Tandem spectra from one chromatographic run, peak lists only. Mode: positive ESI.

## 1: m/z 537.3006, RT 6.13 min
| m/z (Th) | Int. |
| ----- | ----- |
| 104.1094 | 16 |
| 125.0008 | 10 |
| 132.1012 | 12 |
| 173.0726 | 8 |
| 236.1066 | 9 |
| 251.0857 | 8 |
| 281.1662 | 8 |
| 298.2915 | 9 |
| 315.1700 | 8 |
| 336.2175 | 9 |
| 341.1766 | 8 |
| 349.2261 | 9 |
| 447.3807 | 9 |
| 537.3043 | 100 |

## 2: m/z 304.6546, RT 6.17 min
| m/z (Th) | Int. |
| ----- | ----- |
| 97.9684 | 32 |
| 102.9267 | 29 |
| 104.1065 | 47 |
| 112.9903 | 34 |
| 119.0847 | 26 |
| 124.9992 | 41 |
| 162.9480 | 29 |
| 180.9616 | 34 |
| 184.0740 | 100 |
| 198.0455 | 26 |
| 233.0846 | 47 |
| 240.0989 | 45 |
| 266.1193 | 26 |
| 269.1732 | 26 |

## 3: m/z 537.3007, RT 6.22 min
| m/z (Th) | Int. |
| ----- | ----- |
| 97.0643 | 21 |
| 149.0594 | 19 |
| 184.0680 | 19 |
| 193.1165 | 17 |
| 205.0891 | 21 |
| 261.1044 | 24 |
| 300.0571 | 21 |
| 310.1762 | 20 |
| 323.1586 | 18 |
| 342.8399 | 18 |
| 367.2102 | 18 |
| 437.3057 | 17 |
| 463.2963 | 18 |
| 537.2993 | 100 |

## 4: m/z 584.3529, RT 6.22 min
| m/z (Th) | Int. |
| ----- | ----- |
| 123.0812 | 20 |
| 153.1250 | 18 |
| 155.0693 | 19 |
| 184.0680 | 31 |
| 368.0726 | 19 |
| 373.1951 | 19 |
| 390.6923 | 25 |
| 446.8123 | 19 |
| 481.2351 | 19 |
| 525.2797 | 100 |
| 526.2946 | 39 |
| 526.3668 | 21 |
| 547.3513 | 21 |
| 582.3384 | 22 |

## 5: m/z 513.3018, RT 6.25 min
| m/z (Th) | Int. |
| ----- | ----- |
| 104.1057 | 30 |
| 135.1192 | 12 |
| 163.1546 | 13 |
| 174.1372 | 12 |
| 209.0670 | 11 |
| 268.2500 | 15 |
| 271.1555 | 12 |
| 301.1890 | 11 |
| 313.2805 | 12 |
| 351.2148 | 11 |
| 368.2483 | 11 |
| 370.1833 | 11 |
| 453.2845 | 11 |
| 513.3052 | 100 |

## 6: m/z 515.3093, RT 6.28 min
| m/z (Th) | Int. |
| ----- | ----- |
| 95.0495 | 9 |
| 104.1059 | 54 |
| 133.1118 | 10 |
| 286.1671 | 9 |
| 347.9182 | 9 |
| 356.6700 | 11 |
| 368.0080 | 9 |
| 385.2205 | 10 |
| 449.8044 | 9 |
| 453.1796 | 10 |
| 459.2452 | 100 |
| 460.2539 | 20 |
| 486.7959 | 10 |
| 506.2942 | 9 |

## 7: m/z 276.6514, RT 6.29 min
| m/z (Th) | Int. |
| ----- | ----- |
| 99.9883 | 16 |
| 146.9868 | 15 |
| 149.0303 | 14 |
| 151.0632 | 56 |
| 152.0655 | 18 |
| 163.1521 | 14 |
| 166.0872 | 100 |
| 181.9466 | 16 |
| 185.9033 | 16 |
| 192.9396 | 19 |
| 192.9588 | 18 |
| 211.9807 | 14 |
| 229.9940 | 14 |
| 231.0939 | 16 |

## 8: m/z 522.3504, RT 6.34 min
| m/z (Th) | Int. |
| ----- | ----- |
| 107.9680 | 19 |
| 135.0081 | 17 |
| 145.1059 | 21 |
| 163.1062 | 18 |
| 184.0741 | 100 |
| 195.1044 | 16 |
| 195.1545 | 22 |
| 269.1306 | 19 |
| 305.8904 | 18 |
| 370.1754 | 16 |
| 407.2798 | 24 |
| 417.2971 | 28 |
| 478.2882 | 18 |
| 506.3474 | 18 |

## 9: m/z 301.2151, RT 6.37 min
| m/z (Th) | Int. |
| ----- | ----- |
| 104.1059 | 100 |
| 105.0686 | 29 |
| 105.1117 | 32 |
| 112.9912 | 53 |
| 121.1010 | 28 |
| 131.0035 | 29 |
| 131.0835 | 34 |
| 136.9313 | 66 |
| 162.9472 | 66 |
| 180.9532 | 29 |
| 184.0744 | 64 |
| 185.0782 | 39 |
| 192.9561 | 38 |
| 210.9671 | 39 |

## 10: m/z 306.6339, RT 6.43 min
| m/z (Th) | Int. |
| ----- | ----- |
| 118.9198 | 36 |
| 121.1000 | 43 |
| 136.9326 | 100 |
| 154.9413 | 56 |
| 158.0426 | 35 |
| 184.0757 | 77 |
| 191.0424 | 33 |
| 192.9553 | 86 |
| 210.9672 | 100 |
| 228.9764 | 78 |
| 240.0991 | 39 |
| 284.0836 | 35 |
| 293.1478 | 50 |
| 304.2952 | 35 |

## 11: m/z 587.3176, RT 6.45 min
| m/z (Th) | Int. |
| ----- | ----- |
| 149.0959 | 7 |
| 157.0833 | 7 |
| 173.0255 | 8 |
| 179.0723 | 7 |
| 184.0670 | 10 |
| 235.0986 | 7 |
| 273.2373 | 10 |
| 279.1642 | 7 |
| 292.9059 | 7 |
| 405.2940 | 13 |
| 429.2572 | 8 |
| 489.3108 | 7 |
| 585.3492 | 10 |
| 587.3165 | 100 |

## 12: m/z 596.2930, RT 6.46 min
| m/z (Th) | Int. |
| ----- | ----- |
| 120.9692 | 22 |
| 124.0436 | 15 |
| 163.1165 | 15 |
| 177.1652 | 16 |
| 184.0757 | 28 |
| 208.0001 | 100 |
| 209.0052 | 16 |
| 247.1061 | 16 |
| 326.9334 | 17 |
| 389.3026 | 35 |
| 390.3065 | 17 |
| 412.8659 | 18 |
| 505.2006 | 20 |
| 535.2731 | 26 |

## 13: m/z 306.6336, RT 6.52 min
| m/z (Th) | Int. |
| ----- | ----- |
| 104.1051 | 22 |
| 121.1008 | 26 |
| 136.9323 | 100 |
| 154.9409 | 93 |
| 172.9508 | 43 |
| 184.0774 | 32 |
| 190.9653 | 28 |
| 192.9550 | 70 |
| 210.9689 | 83 |
| 228.9741 | 42 |
| 229.9778 | 22 |
| 239.0867 | 25 |
| 247.0997 | 29 |
| 267.9908 | 32 |

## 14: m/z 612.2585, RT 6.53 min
| m/z (Th) | Int. |
| ----- | ----- |
| 111.0461 | 19 |
| 146.9843 | 18 |
| 279.1109 | 19 |
| 371.2216 | 28 |
| 373.2221 | 35 |
| 407.0953 | 21 |
| 409.0612 | 22 |
| 481.2876 | 20 |
| 507.2191 | 94 |
| 508.2288 | 100 |
| 516.2116 | 26 |
| 516.2749 | 19 |
| 525.2307 | 99 |
| 526.2385 | 34 |

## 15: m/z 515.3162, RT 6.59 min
| m/z (Th) | Int. |
| ----- | ----- |
| 110.1022 | 14 |
| 168.1130 | 18 |
| 174.0031 | 18 |
| 176.1176 | 14 |
| 245.2416 | 21 |
| 247.1684 | 16 |
| 267.1232 | 20 |
| 279.2370 | 17 |
| 290.9639 | 14 |
| 322.9259 | 15 |
| 337.1373 | 15 |
| 368.8326 | 15 |
| 418.3588 | 17 |
| 515.3186 | 100 |

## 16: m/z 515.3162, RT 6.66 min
| m/z (Th) | Int. |
| ----- | ----- |
| 107.0889 | 5 |
| 127.0404 | 4 |
| 132.0988 | 4 |
| 181.0858 | 5 |
| 197.0719 | 4 |
| 260.0699 | 4 |
| 272.0278 | 4 |
| 277.0962 | 6 |
| 340.2873 | 4 |
| 365.2107 | 4 |
| 389.1871 | 5 |
| 424.2411 | 5 |
| 473.1662 | 4 |
| 515.3187 | 100 |

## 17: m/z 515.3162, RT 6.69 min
| m/z (Th) | Int. |
| ----- | ----- |
| 123.0833 | 5 |
| 134.9942 | 6 |
| 153.0535 | 5 |
| 154.0820 | 5 |
| 158.1275 | 5 |
| 169.0872 | 6 |
| 175.0101 | 5 |
| 300.9298 | 5 |
| 376.4352 | 7 |
| 447.1192 | 5 |
| 459.2772 | 6 |
| 471.2892 | 6 |
| 513.2809 | 5 |
| 515.3164 | 100 |

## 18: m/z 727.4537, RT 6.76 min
| m/z (Th) | Int. |
| ----- | ----- |
| 139.0736 | 16 |
| 158.9621 | 20 |
| 194.1246 | 16 |
| 277.1793 | 19 |
| 359.2153 | 15 |
| 380.1748 | 17 |
| 415.2105 | 16 |
| 427.2679 | 21 |
| 447.8859 | 20 |
| 451.2490 | 17 |
| 493.3427 | 20 |
| 565.3483 | 18 |
| 681.1758 | 17 |
| 727.4630 | 100 |

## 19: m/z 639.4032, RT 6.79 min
| m/z (Th) | Int. |
| ----- | ----- |
| 140.1505 | 13 |
| 147.1171 | 11 |
| 238.1782 | 9 |
| 263.0924 | 10 |
| 279.2073 | 12 |
| 297.1615 | 10 |
| 323.2195 | 12 |
| 325.1703 | 13 |
| 353.6769 | 12 |
| 419.2755 | 11 |
| 434.8621 | 10 |
| 551.1713 | 12 |
| 595.2173 | 10 |
| 639.4042 | 100 |

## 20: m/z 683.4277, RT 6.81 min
| m/z (Th) | Int. |
| ----- | ----- |
| 194.1660 | 20 |
| 198.9735 | 22 |
| 253.1742 | 18 |
| 270.3158 | 18 |
| 374.2299 | 18 |
| 381.2657 | 19 |
| 394.8690 | 18 |
| 398.2337 | 18 |
| 407.2348 | 20 |
| 407.9388 | 18 |
| 517.1975 | 25 |
| 537.2896 | 17 |
| 681.4765 | 18 |
| 683.4352 | 100 |

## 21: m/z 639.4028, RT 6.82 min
| m/z (Th) | Int. |
| ----- | ----- |
| 139.0782 | 13 |
| 155.0668 | 12 |
| 293.1884 | 11 |
| 299.2096 | 10 |
| 325.2117 | 10 |
| 347.1536 | 10 |
| 357.8998 | 10 |
| 362.2881 | 10 |
| 363.1712 | 13 |
| 382.8294 | 11 |
| 403.2814 | 10 |
| 478.9152 | 14 |
| 522.3290 | 10 |
| 639.4037 | 100 |

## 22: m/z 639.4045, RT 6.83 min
| m/z (Th) | Int. |
| ----- | ----- |
| 88.0468 | 15 |
| 121.0648 | 19 |
| 123.0811 | 18 |
| 241.1049 | 16 |
| 250.1812 | 13 |
| 253.1267 | 16 |
| 303.1469 | 15 |
| 360.0566 | 17 |
| 368.9894 | 14 |
| 398.2456 | 16 |
| 437.8676 | 14 |
| 476.8357 | 13 |
| 491.2713 | 18 |
| 639.4067 | 100 |

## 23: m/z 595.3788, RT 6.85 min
| m/z (Th) | Int. |
| ----- | ----- |
| 137.0578 | 15 |
| 197.0916 | 13 |
| 208.0095 | 15 |
| 226.9557 | 12 |
| 236.0668 | 13 |
| 291.2256 | 14 |
| 300.0814 | 11 |
| 308.9124 | 11 |
| 339.1577 | 11 |
| 372.9653 | 11 |
| 471.1946 | 11 |
| 491.2098 | 13 |
| 593.3884 | 19 |
| 595.3854 | 100 |

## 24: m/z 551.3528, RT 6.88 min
| m/z (Th) | Int. |
| ----- | ----- |
| 107.9668 | 9 |
| 144.0769 | 7 |
| 181.0858 | 7 |
| 184.0772 | 20 |
| 264.2104 | 8 |
| 291.2431 | 8 |
| 294.0819 | 7 |
| 337.2362 | 7 |
| 363.2169 | 7 |
| 417.8219 | 7 |
| 433.3196 | 7 |
| 453.3565 | 8 |
| 462.2672 | 9 |
| 551.3536 | 100 |

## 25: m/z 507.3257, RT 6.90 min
| m/z (Th) | Int. |
| ----- | ----- |
| 105.0679 | 9 |
| 121.0277 | 9 |
| 133.0889 | 12 |
| 157.0858 | 11 |
| 158.9625 | 9 |
| 221.0730 | 9 |
| 259.1146 | 9 |
| 261.1496 | 8 |
| 275.0595 | 9 |
| 281.1361 | 9 |
| 390.8893 | 9 |
| 391.1726 | 9 |
| 505.3224 | 13 |
| 507.3288 | 100 |

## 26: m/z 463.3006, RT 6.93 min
| m/z (Th) | Int. |
| ----- | ----- |
| 98.9835 | 12 |
| 113.0580 | 10 |
| 116.0829 | 11 |
| 121.0999 | 12 |
| 156.0746 | 12 |
| 275.9083 | 11 |
| 294.3152 | 100 |
| 295.3307 | 12 |
| 312.3238 | 57 |
| 317.2082 | 11 |
| 392.2870 | 10 |
| 423.3850 | 12 |
| 461.3268 | 14 |
| 463.3045 | 88 |

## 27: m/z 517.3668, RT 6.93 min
| m/z (Th) | Int. |
| ----- | ----- |
| 104.1089 | 19 |
| 105.1127 | 22 |
| 135.0799 | 15 |
| 137.1044 | 16 |
| 190.1384 | 14 |
| 203.1500 | 18 |
| 218.9299 | 14 |
| 220.9339 | 15 |
| 236.0974 | 14 |
| 243.1333 | 16 |
| 283.0882 | 15 |
| 392.3305 | 21 |
| 418.2208 | 16 |
| 517.3683 | 100 |

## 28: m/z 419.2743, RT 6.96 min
| m/z (Th) | Int. |
| ----- | ----- |
| 104.1437 | 12 |
| 109.1042 | 12 |
| 112.0508 | 11 |
| 118.9305 | 14 |
| 177.1624 | 10 |
| 180.9572 | 12 |
| 181.0885 | 11 |
| 194.0856 | 11 |
| 205.1575 | 11 |
| 265.9179 | 15 |
| 293.1373 | 10 |
| 294.3106 | 10 |
| 390.1928 | 11 |
| 419.2795 | 100 |

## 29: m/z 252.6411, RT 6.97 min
| m/z (Th) | Int. |
| ----- | ----- |
| 117.9991 | 20 |
| 118.9197 | 39 |
| 136.9327 | 100 |
| 139.9386 | 17 |
| 146.9337 | 21 |
| 152.9527 | 24 |
| 154.9420 | 34 |
| 162.9436 | 17 |
| 170.9271 | 17 |
| 177.9527 | 19 |
| 183.0434 | 19 |
| 184.9574 | 18 |
| 213.1615 | 26 |
| 228.1325 | 17 |

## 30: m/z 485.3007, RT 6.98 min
| m/z (Th) | Int. |
| ----- | ----- |
| 123.0437 | 5 |
| 176.9932 | 10 |
| 220.0326 | 6 |
| 220.9428 | 5 |
| 312.3269 | 7 |
| 365.2983 | 5 |
| 383.1646 | 8 |
| 392.6736 | 5 |
| 427.2575 | 6 |
| 445.1732 | 5 |
| 445.2671 | 100 |
| 445.3845 | 6 |
| 446.2677 | 16 |
| 483.2560 | 7 |

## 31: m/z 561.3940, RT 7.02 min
| m/z (Th) | Int. |
| ----- | ----- |
| 104.1152 | 15 |
| 109.1000 | 15 |
| 137.1462 | 16 |
| 176.9968 | 18 |
| 179.1146 | 22 |
| 236.0053 | 19 |
| 326.8752 | 15 |
| 366.3066 | 17 |
| 449.4955 | 15 |
| 494.4298 | 16 |
| 503.2752 | 16 |
| 559.3061 | 34 |
| 559.3821 | 15 |
| 561.3967 | 100 |

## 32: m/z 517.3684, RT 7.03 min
| m/z (Th) | Int. |
| ----- | ----- |
| 133.0496 | 7 |
| 155.0047 | 7 |
| 197.0159 | 7 |
| 234.1684 | 7 |
| 267.0938 | 7 |
| 302.1392 | 7 |
| 320.9226 | 8 |
| 334.9373 | 7 |
| 367.2022 | 8 |
| 403.3011 | 7 |
| 416.2080 | 7 |
| 501.3394 | 7 |
| 515.3350 | 11 |
| 517.3716 | 100 |

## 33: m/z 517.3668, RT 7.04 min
| m/z (Th) | Int. |
| ----- | ----- |
| 137.1368 | 9 |
| 158.9643 | 10 |
| 189.1625 | 8 |
| 244.0380 | 8 |
| 247.2057 | 8 |
| 260.9466 | 10 |
| 324.1464 | 11 |
| 331.1529 | 8 |
| 362.8486 | 8 |
| 363.1330 | 9 |
| 365.1723 | 10 |
| 390.8177 | 8 |
| 515.3279 | 9 |
| 517.3698 | 100 |

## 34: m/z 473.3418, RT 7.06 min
| m/z (Th) | Int. |
| ----- | ----- |
| 157.0856 | 8 |
| 221.1053 | 10 |
| 237.1104 | 11 |
| 269.1697 | 10 |
| 307.2318 | 9 |
| 315.1624 | 8 |
| 331.1131 | 9 |
| 348.2593 | 7 |
| 354.0659 | 11 |
| 372.1306 | 10 |
| 387.1675 | 8 |
| 387.3399 | 9 |
| 393.2367 | 8 |
| 473.3446 | 100 |

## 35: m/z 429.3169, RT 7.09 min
| m/z (Th) | Int. |
| ----- | ----- |
| 113.0919 | 10 |
| 165.0897 | 9 |
| 181.9841 | 9 |
| 184.0788 | 8 |
| 185.0251 | 7 |
| 295.1922 | 10 |
| 311.2884 | 15 |
| 312.9127 | 8 |
| 328.8901 | 11 |
| 353.8267 | 7 |
| 357.2602 | 8 |
| 383.3321 | 10 |
| 387.2698 | 8 |
| 429.3191 | 100 |

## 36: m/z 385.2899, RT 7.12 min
| m/z (Th) | Int. |
| ----- | ----- |
| 101.0575 | 9 |
| 111.0776 | 10 |
| 119.0869 | 9 |
| 159.0349 | 8 |
| 215.0895 | 7 |
| 222.9489 | 10 |
| 230.0513 | 9 |
| 246.1434 | 12 |
| 248.9270 | 8 |
| 255.1225 | 7 |
| 264.9260 | 7 |
| 305.1289 | 8 |
| 345.1545 | 7 |
| 385.2907 | 100 |

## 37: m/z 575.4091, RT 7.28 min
| m/z (Th) | Int. |
| ----- | ----- |
| 107.9619 | 12 |
| 158.9621 | 12 |
| 173.0255 | 12 |
| 203.1785 | 13 |
| 206.1995 | 12 |
| 220.9488 | 16 |
| 247.1337 | 12 |
| 261.1915 | 14 |
| 311.2148 | 13 |
| 389.3131 | 19 |
| 428.1405 | 15 |
| 476.3105 | 12 |
| 510.2920 | 13 |
| 575.4109 | 100 |

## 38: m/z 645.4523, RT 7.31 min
| m/z (Th) | Int. |
| ----- | ----- |
| 104.1066 | 100 |
| 132.1011 | 39 |
| 172.1182 | 27 |
| 181.1206 | 25 |
| 211.0919 | 26 |
| 233.0888 | 28 |
| 319.2708 | 30 |
| 367.1835 | 26 |
| 457.2292 | 26 |
| 510.3186 | 31 |
| 527.7146 | 35 |
| 557.8163 | 28 |
| 560.8239 | 28 |
| 645.4526 | 72 |

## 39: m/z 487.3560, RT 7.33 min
| m/z (Th) | Int. |
| ----- | ----- |
| 112.1035 | 7 |
| 247.9794 | 8 |
| 299.1821 | 7 |
| 303.2647 | 6 |
| 349.1774 | 5 |
| 353.2074 | 8 |
| 354.2121 | 6 |
| 367.1938 | 9 |
| 437.0101 | 6 |
| 445.2822 | 6 |
| 447.9697 | 5 |
| 485.0977 | 5 |
| 485.2818 | 6 |
| 487.3595 | 100 |

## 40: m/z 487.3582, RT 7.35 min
| m/z (Th) | Int. |
| ----- | ----- |
| 147.1146 | 6 |
| 223.1312 | 8 |
| 239.0205 | 7 |
| 261.1108 | 6 |
| 273.1450 | 6 |
| 353.2016 | 7 |
| 367.1927 | 33 |
| 368.1960 | 21 |
| 372.3459 | 8 |
| 376.2076 | 6 |
| 377.0496 | 9 |
| 385.2006 | 8 |
| 386.2090 | 7 |
| 487.3601 | 100 |

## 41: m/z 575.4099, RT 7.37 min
| m/z (Th) | Int. |
| ----- | ----- |
| 135.0021 | 12 |
| 221.1764 | 9 |
| 305.2542 | 10 |
| 335.1269 | 11 |
| 389.3173 | 8 |
| 426.8479 | 9 |
| 456.2168 | 10 |
| 462.4953 | 9 |
| 509.2534 | 9 |
| 514.2823 | 9 |
| 517.3830 | 10 |
| 558.2862 | 9 |
| 573.4139 | 9 |
| 575.4093 | 100 |

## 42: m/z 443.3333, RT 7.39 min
| m/z (Th) | Int. |
| ----- | ----- |
| 106.0473 | 12 |
| 135.1157 | 11 |
| 153.0905 | 12 |
| 165.0667 | 11 |
| 167.1057 | 11 |
| 175.0786 | 10 |
| 215.0514 | 10 |
| 283.1115 | 10 |
| 313.2225 | 11 |
| 319.2210 | 11 |
| 329.0956 | 10 |
| 332.1173 | 10 |
| 427.2183 | 13 |
| 443.3361 | 100 |

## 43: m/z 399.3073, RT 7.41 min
| m/z (Th) | Int. |
| ----- | ----- |
| 103.0660 | 9 |
| 111.0566 | 7 |
| 171.0103 | 10 |
| 188.1131 | 6 |
| 191.0065 | 8 |
| 217.0992 | 7 |
| 219.1390 | 6 |
| 245.9248 | 8 |
| 278.9279 | 7 |
| 284.2612 | 6 |
| 357.1510 | 7 |
| 363.2206 | 6 |
| 364.8534 | 8 |
| 399.3071 | 100 |

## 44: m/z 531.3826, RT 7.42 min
| m/z (Th) | Int. |
| ----- | ----- |
| 123.0458 | 9 |
| 150.1328 | 9 |
| 163.1062 | 9 |
| 181.0831 | 11 |
| 184.0761 | 10 |
| 275.1617 | 9 |
| 312.9337 | 11 |
| 405.1741 | 9 |
| 407.2960 | 9 |
| 433.0379 | 9 |
| 461.0458 | 11 |
| 467.3445 | 9 |
| 491.3640 | 9 |
| 531.3839 | 100 |

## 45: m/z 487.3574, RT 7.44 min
| m/z (Th) | Int. |
| ----- | ----- |
| 153.0512 | 7 |
| 227.1147 | 7 |
| 239.1314 | 7 |
| 263.1248 | 10 |
| 279.1609 | 8 |
| 367.1788 | 8 |
| 373.2646 | 7 |
| 375.2550 | 8 |
| 442.2766 | 12 |
| 443.3026 | 7 |
| 453.3102 | 8 |
| 485.2428 | 7 |
| 485.3787 | 7 |
| 487.3613 | 100 |

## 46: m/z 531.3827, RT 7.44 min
| m/z (Th) | Int. |
| ----- | ----- |
| 135.0800 | 20 |
| 163.0733 | 17 |
| 194.0913 | 17 |
| 252.8895 | 19 |
| 276.1299 | 18 |
| 282.8673 | 16 |
| 363.2929 | 17 |
| 400.8636 | 17 |
| 441.3313 | 16 |
| 442.5027 | 17 |
| 443.0178 | 18 |
| 447.1155 | 16 |
| 529.3555 | 32 |
| 531.3890 | 100 |

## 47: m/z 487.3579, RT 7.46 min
| m/z (Th) | Int. |
| ----- | ----- |
| 176.9878 | 10 |
| 211.2077 | 10 |
| 324.8640 | 11 |
| 347.3320 | 10 |
| 365.0855 | 15 |
| 391.2317 | 12 |
| 401.1625 | 11 |
| 403.8256 | 13 |
| 417.2122 | 11 |
| 419.1805 | 10 |
| 420.8502 | 10 |
| 421.1482 | 11 |
| 447.3512 | 12 |
| 487.3570 | 100 |

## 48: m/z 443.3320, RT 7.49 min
| m/z (Th) | Int. |
| ----- | ----- |
| 158.9720 | 11 |
| 171.1561 | 13 |
| 246.0559 | 15 |
| 271.1489 | 13 |
| 275.1551 | 11 |
| 303.1539 | 15 |
| 310.8952 | 11 |
| 357.0194 | 15 |
| 365.3287 | 11 |
| 371.1871 | 12 |
| 400.2220 | 12 |
| 427.3376 | 10 |
| 438.1843 | 12 |
| 443.3330 | 100 |

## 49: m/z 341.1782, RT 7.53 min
| m/z (Th) | Int. |
| ----- | ----- |
| 91.0540 | 23 |
| 92.0600 | 20 |
| 105.0019 | 23 |
| 111.9815 | 30 |
| 119.0851 | 27 |
| 121.0977 | 19 |
| 123.1188 | 20 |
| 145.0988 | 21 |
| 164.0787 | 21 |
| 165.0213 | 20 |
| 175.0471 | 19 |
| 223.0659 | 44 |
| 233.0815 | 20 |
| 341.1795 | 100 |

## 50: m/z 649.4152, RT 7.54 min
| m/z (Th) | Int. |
| ----- | ----- |
| 125.0942 | 12 |
| 169.0977 | 12 |
| 237.1413 | 11 |
| 287.1577 | 11 |
| 296.1162 | 13 |
| 341.1865 | 19 |
| 347.1953 | 100 |
| 348.2002 | 37 |
| 351.7820 | 11 |
| 374.3072 | 12 |
| 387.1954 | 18 |
| 483.2719 | 15 |
| 575.3175 | 17 |
| 593.3152 | 13 |

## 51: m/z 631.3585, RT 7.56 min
| m/z (Th) | Int. |
| ----- | ----- |
| 125.0998 | 60 |
| 145.1008 | 53 |
| 181.1221 | 48 |
| 196.1255 | 49 |
| 199.1474 | 53 |
| 209.1320 | 42 |
| 211.1497 | 100 |
| 237.1661 | 50 |
| 245.1348 | 45 |
| 291.1713 | 46 |
| 319.2090 | 63 |
| 395.2024 | 44 |
| 416.2324 | 56 |
| 554.3295 | 47 |

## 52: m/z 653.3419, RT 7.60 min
| m/z (Th) | Int. |
| ----- | ----- |
| 139.0314 | 18 |
| 221.0968 | 17 |
| 393.2419 | 16 |
| 501.2625 | 18 |
| 549.3229 | 18 |
| 550.3264 | 18 |
| 557.2973 | 24 |
| 562.2959 | 22 |
| 575.3172 | 71 |
| 576.3180 | 32 |
| 594.3301 | 20 |
| 635.3340 | 24 |
| 636.3354 | 25 |
| 653.3423 | 100 |

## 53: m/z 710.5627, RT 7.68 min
| m/z (Th) | Int. |
| ----- | ----- |
| 123.0391 | 12 |
| 226.9661 | 14 |
| 283.2620 | 11 |
| 294.1397 | 12 |
| 352.9583 | 11 |
| 355.2237 | 100 |
| 356.2234 | 41 |
| 357.1417 | 12 |
| 376.1340 | 15 |
| 378.3322 | 60 |
| 379.2290 | 31 |
| 379.3378 | 18 |
| 392.9098 | 12 |
| 576.2022 | 12 |

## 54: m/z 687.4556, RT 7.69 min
| m/z (Th) | Int. |
| ----- | ----- |
| 157.0880 | 15 |
| 295.0654 | 11 |
| 331.1892 | 14 |
| 334.2821 | 14 |
| 353.3061 | 13 |
| 355.2238 | 100 |
| 356.2237 | 38 |
| 379.1661 | 13 |
| 379.2372 | 11 |
| 395.2209 | 11 |
| 416.2406 | 13 |
| 417.0856 | 14 |
| 472.9149 | 16 |
| 517.8265 | 17 |

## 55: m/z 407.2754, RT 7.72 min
| m/z (Th) | Int. |
| ----- | ----- |
| 149.0226 | 11 |
| 191.1415 | 8 |
| 235.0863 | 6 |
| 276.0539 | 7 |
| 281.1734 | 18 |
| 282.1790 | 6 |
| 295.1532 | 31 |
| 296.1528 | 16 |
| 303.2442 | 7 |
| 316.8788 | 11 |
| 333.2391 | 7 |
| 361.2399 | 7 |
| 375.1741 | 7 |
| 407.2769 | 100 |

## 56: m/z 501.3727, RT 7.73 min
| m/z (Th) | Int. |
| ----- | ----- |
| 143.1040 | 9 |
| 158.9671 | 16 |
| 184.0681 | 9 |
| 187.0937 | 11 |
| 223.0868 | 9 |
| 223.9020 | 11 |
| 229.0985 | 9 |
| 278.8849 | 9 |
| 338.3593 | 9 |
| 341.1252 | 9 |
| 344.8699 | 9 |
| 388.2732 | 11 |
| 444.3718 | 9 |
| 501.3756 | 100 |

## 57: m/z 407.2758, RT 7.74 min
| m/z (Th) | Int. |
| ----- | ----- |
| 109.0980 | 5 |
| 149.0213 | 11 |
| 169.0432 | 4 |
| 173.0359 | 4 |
| 189.1600 | 4 |
| 251.1265 | 4 |
| 251.1707 | 4 |
| 266.0965 | 5 |
| 281.1720 | 23 |
| 282.1706 | 7 |
| 292.9159 | 4 |
| 295.1526 | 29 |
| 369.2917 | 4 |
| 407.2755 | 100 |

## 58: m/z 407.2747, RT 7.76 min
| m/z (Th) | Int. |
| ----- | ----- |
| 107.0910 | 16 |
| 129.0741 | 15 |
| 135.0059 | 16 |
| 149.0259 | 17 |
| 167.0697 | 18 |
| 171.1145 | 18 |
| 213.1325 | 15 |
| 247.1779 | 15 |
| 281.1844 | 16 |
| 282.1802 | 31 |
| 290.1263 | 19 |
| 295.1546 | 56 |
| 297.1719 | 17 |
| 407.2774 | 100 |

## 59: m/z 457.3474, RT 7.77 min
| m/z (Th) | Int. |
| ----- | ----- |
| 123.0282 | 6 |
| 197.0804 | 6 |
| 231.2088 | 9 |
| 239.1006 | 7 |
| 276.9638 | 7 |
| 278.1342 | 8 |
| 296.1983 | 7 |
| 313.1028 | 6 |
| 331.2157 | 14 |
| 357.2264 | 7 |
| 371.1565 | 7 |
| 403.6614 | 8 |
| 455.3548 | 8 |
| 457.3469 | 100 |

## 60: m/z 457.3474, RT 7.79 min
| m/z (Th) | Int. |
| ----- | ----- |
| 122.0634 | 13 |
| 123.1166 | 15 |
| 129.0493 | 13 |
| 161.0264 | 12 |
| 175.1104 | 15 |
| 195.0992 | 14 |
| 242.1384 | 16 |
| 295.2095 | 13 |
| 331.2224 | 12 |
| 349.2448 | 12 |
| 417.2530 | 12 |
| 455.2256 | 15 |
| 455.2998 | 13 |
| 457.3503 | 100 |

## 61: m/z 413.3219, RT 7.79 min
| m/z (Th) | Int. |
| ----- | ----- |
| 110.1045 | 12 |
| 123.0879 | 10 |
| 149.0134 | 9 |
| 196.0426 | 14 |
| 209.1938 | 10 |
| 217.1962 | 12 |
| 223.1642 | 10 |
| 261.0854 | 10 |
| 279.1543 | 12 |
| 295.1924 | 12 |
| 313.2193 | 12 |
| 331.2175 | 12 |
| 411.3066 | 12 |
| 413.3250 | 100 |

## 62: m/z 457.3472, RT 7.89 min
| m/z (Th) | Int. |
| ----- | ----- |
| 151.1489 | 15 |
| 183.0137 | 14 |
| 191.1743 | 14 |
| 193.0860 | 15 |
| 223.0925 | 15 |
| 297.1717 | 15 |
| 303.2751 | 16 |
| 315.1449 | 16 |
| 343.1969 | 31 |
| 349.2109 | 15 |
| 361.2031 | 14 |
| 377.6951 | 17 |
| 454.4121 | 14 |
| 457.3500 | 100 |

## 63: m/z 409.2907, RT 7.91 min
| m/z (Th) | Int. |
| ----- | ----- |
| 109.1000 | 16 |
| 128.1103 | 14 |
| 148.0816 | 14 |
| 149.0908 | 14 |
| 209.0754 | 16 |
| 263.1212 | 14 |
| 281.1730 | 59 |
| 282.1772 | 15 |
| 295.1521 | 30 |
| 297.1671 | 16 |
| 325.1935 | 14 |
| 359.2675 | 16 |
| 407.2826 | 18 |
| 409.2919 | 100 |

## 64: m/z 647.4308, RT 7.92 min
| m/z (Th) | Int. |
| ----- | ----- |
| 200.1204 | 9 |
| 294.1602 | 9 |
| 323.1547 | 9 |
| 341.2349 | 9 |
| 343.1955 | 100 |
| 343.6803 | 9 |
| 344.1956 | 29 |
| 344.2782 | 10 |
| 345.2032 | 10 |
| 361.1637 | 11 |
| 361.2025 | 34 |
| 375.8908 | 9 |
| 389.2261 | 10 |
| 404.2729 | 10 |

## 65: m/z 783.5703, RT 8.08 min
| m/z (Th) | Int. |
| ----- | ----- |
| 120.0749 | 5 |
| 158.9645 | 6 |
| 244.9551 | 5 |
| 271.1980 | 6 |
| 278.9113 | 7 |
| 385.2709 | 9 |
| 403.2805 | 100 |
| 404.2823 | 51 |
| 405.1260 | 6 |
| 405.2845 | 7 |
| 405.3277 | 7 |
| 407.2756 | 18 |
| 450.8809 | 5 |
| 781.2395 | 5 |

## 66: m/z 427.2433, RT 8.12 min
| m/z (Th) | Int. |
| ----- | ----- |
| 157.0983 | 18 |
| 167.1062 | 19 |
| 185.1145 | 15 |
| 217.0113 | 16 |
| 296.6850 | 22 |
| 301.1429 | 15 |
| 315.1234 | 100 |
| 316.1256 | 14 |
| 330.1980 | 18 |
| 358.1072 | 17 |
| 361.2437 | 18 |
| 381.2918 | 19 |
| 385.1814 | 16 |
| 390.0556 | 18 |

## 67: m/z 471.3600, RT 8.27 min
| m/z (Th) | Int. |
| ----- | ----- |
| 135.0013 | 29 |
| 139.0736 | 13 |
| 187.1128 | 15 |
| 217.1198 | 13 |
| 259.0698 | 22 |
| 266.1616 | 13 |
| 288.8532 | 16 |
| 317.2154 | 16 |
| 325.1582 | 12 |
| 357.1588 | 16 |
| 369.1274 | 17 |
| 413.2623 | 15 |
| 423.2910 | 14 |
| 471.3624 | 100 |

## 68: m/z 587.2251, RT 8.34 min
| m/z (Th) | Int. |
| ----- | ----- |
| 236.1370 | 7 |
| 329.2420 | 7 |
| 341.2241 | 6 |
| 481.2699 | 7 |
| 483.2078 | 8 |
| 496.1689 | 6 |
| 507.3601 | 6 |
| 512.2201 | 6 |
| 513.2173 | 6 |
| 527.2046 | 9 |
| 543.2446 | 14 |
| 544.2298 | 7 |
| 585.4594 | 8 |
| 587.2274 | 100 |

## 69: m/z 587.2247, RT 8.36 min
| m/z (Th) | Int. |
| ----- | ----- |
| 266.1646 | 8 |
| 329.2437 | 8 |
| 339.1465 | 11 |
| 344.2009 | 9 |
| 374.1452 | 8 |
| 390.8771 | 11 |
| 453.0979 | 10 |
| 482.2177 | 8 |
| 499.1276 | 9 |
| 543.2358 | 21 |
| 544.2359 | 8 |
| 555.1824 | 9 |
| 583.8906 | 9 |
| 587.2271 | 100 |

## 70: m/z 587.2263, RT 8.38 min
| m/z (Th) | Int. |
| ----- | ----- |
| 195.1043 | 14 |
| 213.1206 | 24 |
| 243.9499 | 15 |
| 257.1254 | 18 |
| 264.1552 | 15 |
| 343.1824 | 15 |
| 483.2012 | 15 |
| 485.2376 | 16 |
| 490.1600 | 15 |
| 511.2160 | 26 |
| 532.4427 | 17 |
| 544.2213 | 23 |
| 544.2364 | 17 |
| 587.2217 | 100 |

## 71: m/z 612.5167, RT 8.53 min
| m/z (Th) | Int. |
| ----- | ----- |
| 111.1155 | 8 |
| 195.1752 | 12 |
| 197.1114 | 12 |
| 257.2457 | 9 |
| 267.1627 | 8 |
| 279.1112 | 13 |
| 297.2054 | 41 |
| 321.8581 | 9 |
| 393.3171 | 11 |
| 442.1514 | 10 |
| 531.4066 | 9 |
| 549.3233 | 10 |
| 609.3410 | 12 |
| 612.5192 | 100 |

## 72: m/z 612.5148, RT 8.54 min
| m/z (Th) | Int. |
| ----- | ----- |
| 113.1407 | 15 |
| 123.1233 | 15 |
| 239.2391 | 12 |
| 240.2346 | 23 |
| 251.1331 | 15 |
| 253.1050 | 12 |
| 270.9920 | 16 |
| 297.2080 | 37 |
| 298.2141 | 14 |
| 305.1674 | 12 |
| 330.2345 | 13 |
| 355.3223 | 12 |
| 552.2144 | 17 |
| 612.5190 | 100 |

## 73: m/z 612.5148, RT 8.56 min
| m/z (Th) | Int. |
| ----- | ----- |
| 128.9882 | 16 |
| 135.0091 | 16 |
| 137.0625 | 13 |
| 144.1057 | 13 |
| 177.1658 | 16 |
| 218.9387 | 15 |
| 257.2458 | 16 |
| 297.2052 | 44 |
| 298.2067 | 24 |
| 357.2715 | 14 |
| 381.1687 | 13 |
| 463.3049 | 16 |
| 491.2979 | 13 |
| 612.5151 | 100 |

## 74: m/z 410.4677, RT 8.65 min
| m/z (Th) | Int. |
| ----- | ----- |
| 107.9640 | 12 |
| 135.1147 | 15 |
| 181.0244 | 13 |
| 186.2189 | 16 |
| 195.0658 | 12 |
| 209.1880 | 15 |
| 223.1582 | 18 |
| 296.3047 | 14 |
| 301.1477 | 13 |
| 359.2580 | 14 |
| 373.1493 | 14 |
| 375.1279 | 12 |
| 408.4620 | 12 |
| 410.4700 | 100 |

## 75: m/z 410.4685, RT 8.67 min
| m/z (Th) | Int. |
| ----- | ----- |
| 139.9835 | 7 |
| 150.1257 | 9 |
| 151.1614 | 5 |
| 169.0565 | 6 |
| 187.2355 | 10 |
| 193.0891 | 7 |
| 233.2289 | 8 |
| 237.0864 | 7 |
| 273.1487 | 6 |
| 277.1331 | 6 |
| 342.2438 | 6 |
| 396.4255 | 6 |
| 408.3456 | 9 |
| 410.4727 | 100 |

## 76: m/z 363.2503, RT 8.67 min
| m/z (Th) | Int. |
| ----- | ----- |
| 123.0770 | 11 |
| 149.0232 | 100 |
| 201.1244 | 15 |
| 222.1042 | 17 |
| 226.9530 | 14 |
| 230.0636 | 16 |
| 241.0590 | 12 |
| 250.1848 | 13 |
| 255.0941 | 15 |
| 290.1809 | 13 |
| 309.0981 | 18 |
| 324.3694 | 12 |
| 359.2383 | 15 |
| 363.2451 | 22 |

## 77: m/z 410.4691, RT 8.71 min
| m/z (Th) | Int. |
| ----- | ----- |
| 123.1209 | 12 |
| 129.0537 | 10 |
| 141.9990 | 11 |
| 184.0760 | 10 |
| 242.2805 | 8 |
| 245.0360 | 18 |
| 295.1544 | 12 |
| 341.2314 | 7 |
| 371.1754 | 12 |
| 389.2067 | 8 |
| 405.1620 | 9 |
| 408.1357 | 7 |
| 408.2322 | 8 |
| 410.4721 | 100 |

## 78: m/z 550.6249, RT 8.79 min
| m/z (Th) | Int. |
| ----- | ----- |
| 124.9274 | 12 |
| 189.1382 | 12 |
| 226.9529 | 12 |
| 246.1154 | 10 |
| 262.9248 | 10 |
| 313.1859 | 9 |
| 325.1080 | 10 |
| 325.1726 | 11 |
| 328.8723 | 12 |
| 359.2230 | 14 |
| 464.2396 | 11 |
| 548.4062 | 13 |
| 548.4698 | 9 |
| 550.6299 | 100 |

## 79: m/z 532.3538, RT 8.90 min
| m/z (Th) | Int. |
| ----- | ----- |
| 179.0454 | 14 |
| 206.0934 | 14 |
| 226.9585 | 13 |
| 232.0991 | 14 |
| 244.9363 | 14 |
| 270.9718 | 14 |
| 326.8897 | 13 |
| 349.2703 | 14 |
| 402.2389 | 14 |
| 529.3247 | 14 |
| 529.3585 | 13 |
| 530.4090 | 24 |
| 530.5067 | 15 |
| 532.3610 | 100 |

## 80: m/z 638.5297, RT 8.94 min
| m/z (Th) | Int. |
| ----- | ----- |
| 109.1001 | 19 |
| 123.0811 | 18 |
| 133.1048 | 17 |
| 150.1279 | 17 |
| 151.1461 | 23 |
| 158.9670 | 28 |
| 159.1226 | 17 |
| 236.8685 | 18 |
| 295.1882 | 32 |
| 296.2085 | 19 |
| 309.2340 | 17 |
| 437.1266 | 19 |
| 602.7422 | 20 |
| 638.5266 | 100 |

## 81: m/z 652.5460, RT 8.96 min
| m/z (Th) | Int. |
| ----- | ----- |
| 109.1001 | 18 |
| 149.0886 | 11 |
| 158.9621 | 20 |
| 200.9520 | 11 |
| 207.1738 | 10 |
| 213.1093 | 14 |
| 257.1864 | 15 |
| 303.2892 | 11 |
| 309.2106 | 17 |
| 353.1644 | 10 |
| 446.7788 | 10 |
| 506.4240 | 10 |
| 512.4951 | 14 |
| 652.5500 | 100 |

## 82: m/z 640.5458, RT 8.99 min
| m/z (Th) | Int. |
| ----- | ----- |
| 109.0980 | 6 |
| 151.1539 | 7 |
| 165.0513 | 6 |
| 193.1552 | 9 |
| 195.1749 | 8 |
| 203.0933 | 5 |
| 226.9616 | 5 |
| 267.2663 | 9 |
| 286.2801 | 5 |
| 297.2083 | 22 |
| 367.1378 | 5 |
| 438.8261 | 5 |
| 638.5356 | 18 |
| 640.5500 | 100 |

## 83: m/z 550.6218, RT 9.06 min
| m/z (Th) | Int. |
| ----- | ----- |
| 115.9692 | 17 |
| 158.9620 | 17 |
| 195.0934 | 15 |
| 220.9338 | 15 |
| 252.8799 | 17 |
| 293.1745 | 18 |
| 317.2081 | 18 |
| 364.1618 | 15 |
| 386.2794 | 18 |
| 417.2403 | 21 |
| 440.3198 | 21 |
| 442.1801 | 20 |
| 460.4306 | 17 |
| 550.6265 | 100 |

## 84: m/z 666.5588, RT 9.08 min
| m/z (Th) | Int. |
| ----- | ----- |
| 115.1157 | 15 |
| 148.0146 | 26 |
| 195.1741 | 17 |
| 199.0522 | 19 |
| 217.9416 | 16 |
| 226.9508 | 16 |
| 261.1753 | 15 |
| 287.9608 | 15 |
| 297.2059 | 26 |
| 353.8753 | 16 |
| 357.8962 | 15 |
| 540.4961 | 22 |
| 664.9175 | 21 |
| 666.5656 | 100 |

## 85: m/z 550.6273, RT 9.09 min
| m/z (Th) | Int. |
| ----- | ----- |
| 95.0164 | 14 |
| 135.0059 | 20 |
| 203.0763 | 16 |
| 223.1878 | 16 |
| 235.0222 | 18 |
| 275.1684 | 15 |
| 277.1825 | 21 |
| 296.9215 | 16 |
| 313.1909 | 16 |
| 333.8824 | 16 |
| 469.3086 | 15 |
| 488.4305 | 15 |
| 545.9509 | 15 |
| 550.6286 | 100 |

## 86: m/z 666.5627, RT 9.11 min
| m/z (Th) | Int. |
| ----- | ----- |
| 130.0075 | 16 |
| 135.0006 | 18 |
| 200.9530 | 18 |
| 243.9417 | 15 |
| 284.9028 | 14 |
| 287.0466 | 15 |
| 297.2082 | 28 |
| 312.2902 | 16 |
| 378.9227 | 14 |
| 521.4478 | 15 |
| 598.3879 | 20 |
| 604.4675 | 21 |
| 664.5526 | 20 |
| 666.5663 | 100 |

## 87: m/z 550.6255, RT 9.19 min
| m/z (Th) | Int. |
| ----- | ----- |
| 121.1000 | 11 |
| 135.0407 | 15 |
| 174.1137 | 13 |
| 175.0657 | 15 |
| 213.0746 | 18 |
| 223.1434 | 16 |
| 270.2750 | 12 |
| 303.0781 | 12 |
| 329.2479 | 12 |
| 336.9258 | 15 |
| 367.3328 | 13 |
| 391.7635 | 16 |
| 519.2098 | 12 |
| 550.6288 | 100 |

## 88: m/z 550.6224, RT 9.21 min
| m/z (Th) | Int. |
| ----- | ----- |
| 150.1282 | 12 |
| 220.9283 | 12 |
| 276.9312 | 14 |
| 321.3122 | 13 |
| 330.0972 | 12 |
| 332.9344 | 14 |
| 363.2478 | 14 |
| 394.3032 | 12 |
| 401.7650 | 15 |
| 403.3622 | 12 |
| 413.2645 | 15 |
| 465.2053 | 18 |
| 483.3831 | 15 |
| 550.6271 | 100 |

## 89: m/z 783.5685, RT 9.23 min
| m/z (Th) | Int. |
| ----- | ----- |
| 184.0730 | 4 |
| 393.2981 | 100 |
| 394.3008 | 30 |
| 395.3031 | 4 |
| 413.2670 | 49 |
| 414.2697 | 13 |
| 415.2726 | 4 |

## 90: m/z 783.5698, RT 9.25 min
| m/z (Th) | Int. |
| ----- | ----- |
| 184.0661 | 4 |
| 393.2973 | 100 |
| 394.3022 | 28 |
| 395.3022 | 4 |
| 413.2657 | 47 |
| 414.2696 | 14 |
| 415.2712 | 3 |

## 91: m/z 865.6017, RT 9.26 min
| m/z (Th) | Int. |
| ----- | ----- |
| 388.8576 | 6 |
| 393.2972 | 59 |
| 394.3010 | 18 |
| 394.3712 | 6 |
| 400.8077 | 4 |
| 495.3021 | 100 |
| 496.3029 | 21 |
| 497.3025 | 6 |
| 497.3542 | 5 |
| 524.3645 | 5 |
| 525.2946 | 6 |
| 565.3340 | 6 |
| 592.8092 | 6 |
| 707.4627 | 5 |

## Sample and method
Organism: Acropora yongei
Instrument: maXis
Material: coral tissue extract
Method: C18 UPLC, positive ESI, maXis Q-TOF
Extract: 70% methanol
Dataset: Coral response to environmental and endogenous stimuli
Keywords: coral, bleaching, growth, ontogeny
Repository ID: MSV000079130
